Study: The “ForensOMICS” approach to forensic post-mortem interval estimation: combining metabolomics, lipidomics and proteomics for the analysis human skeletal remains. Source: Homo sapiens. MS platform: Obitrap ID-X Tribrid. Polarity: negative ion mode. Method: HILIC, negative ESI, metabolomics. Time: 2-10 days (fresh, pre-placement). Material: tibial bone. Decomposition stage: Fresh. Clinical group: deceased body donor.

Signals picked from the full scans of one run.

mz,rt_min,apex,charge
430.926,12.72,3.2e4,-
650.865,12.73,8.5e4,-
894.649,12.73,7.6e4,1
646.853,12.73,6.5e4,-
873.607,12.73,6.0e4,-
726.384,12.73,5.1e4,-
1120.884,12.73,4.9e4,-
936.696,12.73,4.3e4,1
566.832,12.73,4.3e4,-
755.543,12.73,3.9e4,-
441.279,12.73,3.8e4,-
580.864,12.73,3.5e4,-
681.505,12.73,3.4e4,-
466.301,12.73,3.2e4,-
473.253,12.73,3.0e4,-
911.677,12.74,1.2e5,-
500.850,12.74,5.7e4,-
617.352,12.74,4.8e4,-
1077.834,12.74,4.8e4,-
754.547,12.74,4.5e4,-
606.321,12.74,4.2e4,1
438.872,12.74,4.0e4,-
484.328,12.74,3.4e4,-
564.818,12.74,3.2e4,-
720.407,12.74,3.1e4,1
945.645,12.75,1.1e5,1
482.331,12.75,7.6e4,-
659.399,12.75,7.1e4,-
796.594,12.75,6.8e4,-
576.861,12.75,6.8e4,-
797.591,12.75,6.4e4,1
648.368,12.75,6.0e4,1
644.848,12.75,6.0e4,-
560.347,12.75,6.0e4,-
718.852,12.75,5.7e4,-
871.630,12.75,4.7e4,-
831.560,12.75,4.3e4,-
1051.796,12.75,3.2e4,-
780.822,12.75,3.1e4,-
572.849,12.76,1.0e5,-
704.810,12.76,4.5e4,-
370.885,12.76,4.1e4,-
426.846,12.76,4.0e4,-
776.811,12.76,3.5e4,-
786.839,12.76,3.2e4,-
498.914,12.76,3.1e4,-
782.828,12.76,3.1e4,-
359.260,12.82,4.1e4,1
929.777,12.84,4.2e4,1
946.648,13.01,6.6e4,-
894.649,13.02,6.5e4,-
916.669,13.02,3.1e4,1
874.610,13.03,4.9e4,-
377.242,13.03,3.0e4,-
947.648,13.04,3.8e4,-
895.653,13.08,5.1e4,-
945.645,13.09,1.2e5,-
980.674,13.09,8.7e4,-
798.592,13.09,3.7e4,-
751.407,13.09,3.0e4,1
484.328,13.10,3.5e4,-
466.300,13.13,3.0e4,-
681.505,13.15,3.8e4,-
441.279,13.15,3.7e4,1
482.331,13.16,9.0e4,-
796.594,13.18,6.8e4,-
648.368,13.18,6.7e4,-
797.591,13.18,6.6e4,-
1091.843,13.18,5.7e4,1
980.760,13.18,5.6e4,-
1094.844,13.18,3.4e4,-
1052.798,13.18,3.1e4,-
831.560,13.19,5.6e4,-
755.544,13.19,4.1e4,-
825.584,13.19,4.0e4,1
988.695,13.19,5.5e4,1
958.715,13.19,3.0e4,-
977.757,13.20,1.5e5,1
912.678,13.20,8.2e4,1
873.607,13.20,6.7e4,-
720.407,13.22,3.3e4,-
911.677,13.23,1.5e5,-
979.672,13.23,9.8e4,-
987.692,13.23,8.6e4,-
936.696,13.23,6.4e4,1
1049.796,13.23,5.2e4,1
981.674,13.23,5.0e4,-
1093.843,13.23,4.9e4,-
483.326,13.24,9.8e4,-
430.926,13.37,3.3e4,-
1069.730,13.41,3.4e4,-
489.284,13.47,4.2e4,-
873.698,13.54,3.7e4,-
688.389,13.57,4.1e4,-
1033.683,13.61,3.5e4,-
936.696,13.63,6.2e4,1
987.692,13.65,1.0e5,1
1078.836,13.65,4.5e4,-
913.677,13.66,4.3e4,-
980.759,13.67,7.3e4,-
